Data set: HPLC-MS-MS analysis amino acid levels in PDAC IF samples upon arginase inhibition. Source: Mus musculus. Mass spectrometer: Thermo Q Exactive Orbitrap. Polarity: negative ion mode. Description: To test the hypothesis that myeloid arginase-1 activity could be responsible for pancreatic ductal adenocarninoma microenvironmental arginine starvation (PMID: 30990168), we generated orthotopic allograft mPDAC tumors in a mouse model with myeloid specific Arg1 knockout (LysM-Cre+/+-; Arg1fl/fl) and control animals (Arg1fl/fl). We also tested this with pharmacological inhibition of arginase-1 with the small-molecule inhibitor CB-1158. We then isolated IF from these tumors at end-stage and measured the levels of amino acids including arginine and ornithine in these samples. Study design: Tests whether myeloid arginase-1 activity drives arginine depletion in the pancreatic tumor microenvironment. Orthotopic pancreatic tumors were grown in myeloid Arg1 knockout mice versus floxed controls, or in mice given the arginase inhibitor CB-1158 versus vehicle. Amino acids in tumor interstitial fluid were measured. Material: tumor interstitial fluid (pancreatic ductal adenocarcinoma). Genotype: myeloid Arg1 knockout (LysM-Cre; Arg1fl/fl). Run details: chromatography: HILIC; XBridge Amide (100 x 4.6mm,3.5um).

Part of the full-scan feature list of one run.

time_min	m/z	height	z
9.21	284.978	8.5e4	-
9.21	428.847	8.4e4	-
9.21	394.956	7.7e4	-
9.21	212.033	7.2e4	-
9.21	158.970	6.5e4	-
9.21	98.956	3.8e4	-
9.21	94.991	3.0e4	-
9.21	125.044	2.9e4	-
9.23	333.059	5.5e5	-
9.23	454.918	2.4e5	-
9.23	156.077	2.4e5	-
9.23	157.913	2.2e5	-
9.23	452.902	9.2e4	-
9.23	431.036	8.9e4	-
9.23	258.964	8.5e4	-
9.23	180.088	5.6e4	-
9.23	314.896	5.3e4	-
9.23	480.933	4.3e4	-
9.26	141.062	3.1e5	-
9.26	490.914	5.7e4	-
9.26	243.028	4.5e4	-
9.28	392.938	2.0e5	-
9.28	412.901	6.9e4	-
9.31	322.956	7.1e5	-
9.31	420.933	3.6e5	-
9.31	312.926	1.7e5	-
9.31	410.904	1.5e5	-
9.31	438.945	1.5e5	-
9.31	82.003	1.5e5	-
9.31	214.949	1.2e5	-
9.31	275.088	1.1e5	-
9.31	314.924	9.6e4	-
9.31	307.115	8.5e4	-
9.31	334.063	6.7e4	-
9.31	422.931	6.6e4	-
9.31	340.967	5.9e4	-
9.31	119.025	4.4e4	-
9.33	294.960	2.5e5	-
9.33	324.954	1.1e5	-
9.33	269.005	9.9e4	-
9.33	474.941	8.8e4	-
9.33	396.928	6.7e4	-
9.35	404.959	4.4e5	-
9.35	128.005	3.2e5	-
9.35	376.964	1.9e5	-
9.35	394.930	1.4e5	-
9.35	186.038	8.8e4	-
9.37	224.978	4.6e5	-
9.37	296.953	2.6e5	-
9.37	337.054	2.2e5	-
9.37	80.251	7.5e4	-
9.37	126.056	5.7e4	-
9.40	486.961	2.7e5	-
9.40	156.028	2.5e5	-
9.40	476.933	1.3e5	-
9.40	298.950	1.1e5	-
9.40	97.027	1.1e5	-
9.40	196.059	9.6e4	-
9.42	388.985	8.0e5	1
9.42	140.238	5.3e5	-
9.42	140.242	3.0e5	-
9.42	360.990	2.8e5	-
9.42	278.987	2.6e5	-
9.42	378.956	2.6e5	-
9.42	141.798	2.1e5	-
9.42	140.986	2.1e5	-
9.42	225.062	1.7e5	-
9.42	380.953	1.2e5	-
9.42	94.925	6.9e4	-
9.42	121.032	6.5e4	-
9.45	141.034	5.6e5	-
9.45	215.033	1.4e5	-
9.45	185.043	1.3e5	-
9.45	207.051	9.3e4	-
9.47	460.959	1.8e5	-
9.47	69.009	1.3e5	-
9.47	222.062	9.8e4	-
9.49	470.988	4.1e5	1
9.52	170.044	4.1e5	-
9.52	141.799	3.4e5	-
9.52	143.023	2.4e5	-
9.52	112.986	1.4e5	-
9.52	129.006	1.3e5	-
9.52	304.876	1.3e5	-
9.52	223.002	9.6e4	-
9.52	226.028	9.4e4	-
9.52	362.051	8.0e4	-
9.52	308.979	5.8e4	-
9.54	141.005	5.9e5	-
9.54	335.034	2.5e5	-
9.54	276.950	8.6e4	-
9.56	141.028	6.8e5	-
9.56	223.009	6.1e5	-
9.56	253.031	4.2e5	-
9.56	127.996	3.7e5	-
9.56	282.976	2.3e5	-
9.56	380.935	1.4e5	-
9.56	222.982	9.5e4	-
9.59	280.979	6.2e5	-
9.59	342.979	1.4e5	-
9.59	252.046	8.8e4	-
9.61	362.982	4.7e5	-
9.61	128.005	4.4e5	-
9.61	76.258	1.9e5	-
9.61	364.979	1.7e5	-
9.61	198.075	1.3e5	-
9.61	223.370	9.7e4	-
9.66	141.369	7.8e5	-
9.66	212.090	2.2e5	-
9.66	200.973	1.5e5	-
9.66	200.954	1.1e5	-
9.66	223.718	8.8e4	-
9.66	306.138	8.2e4	-
9.68	260.976	5.0e5	-
9.68	82.003	3.8e5	-
9.68	444.985	2.9e5	-
9.68	223.035	2.9e5	-
9.68	144.024	2.0e5	-
9.68	223.110	1.9e5	-
9.68	305.165	1.7e5	-
9.68	446.982	1.0e5	-
9.68	163.074	8.8e4	-
9.70	140.241	6.3e5	-
9.70	471.034	5.9e5	-
9.70	223.011	4.4e5	-
9.70	198.975	3.6e5	-
9.70	364.961	3.2e5	-
9.70	223.005	2.3e5	-
9.70	155.032	1.6e5	-
9.70	456.018	1.5e5	-
9.70	210.008	1.5e5	-
9.70	298.932	1.4e5	-
9.70	223.060	1.3e5	-
9.70	96.758	1.1e5	-
9.70	305.088	1.1e5	-
9.70	387.231	1.0e5	-
9.70	117.976	8.9e4	-
9.70	304.963	8.8e4	-
9.70	462.938	8.5e4	-
9.70	92.026	5.6e4	-
9.70	113.055	5.2e4	-
9.72	141.801	7.6e5	-
9.72	140.239	7.4e5	-
9.72	417.037	1.8e5	-
9.72	222.929	1.7e5	-
9.72	183.028	1.6e5	-
9.72	141.796	1.3e5	-
9.72	307.523	1.2e5	-
9.75	305.009	3.2e5	-
9.75	446.964	2.2e5	-
9.75	304.882	1.4e5	-
9.75	390.295	6.5e4	-
9.75	488.004	6.2e4	-
9.77	99.009	6.1e4	-
9.80	82.003	3.6e5	-
9.80	141.040	2.4e5	-
9.80	223.038	1.2e5	-
9.80	305.169	1.2e5	-
9.80	472.038	7.6e4	-
9.82	124.002	8.1e5	-
9.82	141.367	6.2e5	-
9.82	141.053	1.8e5	-
9.82	97.026	1.1e5	-
9.82	305.083	1.0e5	-
9.82	102.957	4.0e4	-
9.84	141.029	4.9e5	-
9.87	282.958	5.6e5	-
9.87	141.047	2.2e5	-
9.87	319.992	7.3e4	-
9.87	269.013	4.7e4	-
9.89	222.325	1.1e5	-
9.91	141.801	5.7e5	-
9.91	387.000	2.5e5	-
9.91	223.370	9.3e4	-
9.91	200.954	7.7e4	-
9.91	386.818	5.8e4	-
9.93	82.003	3.2e5	-
9.93	276.950	6.5e4	-
9.93	281.982	6.0e4	-
9.96	140.666	5.8e5	-
9.96	141.075	3.8e5	-
9.96	156.028	1.5e5	-
9.96	386.021	1.4e5	-
9.96	155.033	9.2e4	-
9.96	473.311	4.6e4	-
9.98	143.023	1.9e5	-
10.01	141.042	1.4e5	-
10.01	141.053	1.4e5	-
10.01	304.995	1.1e5	-
10.03	490.006	1.8e5	-
10.03	341.974	1.3e5	-
10.03	157.011	1.1e5	-
10.03	305.166	1.1e5	-
10.03	116.975	4.8e4	-
10.05	326.000	5.5e5	-
10.05	141.049	1.2e5	-
10.05	201.020	7.1e4	-
10.07	141.801	4.8e5	-
10.07	305.000	1.3e5	-
10.07	129.006	9.7e4	-
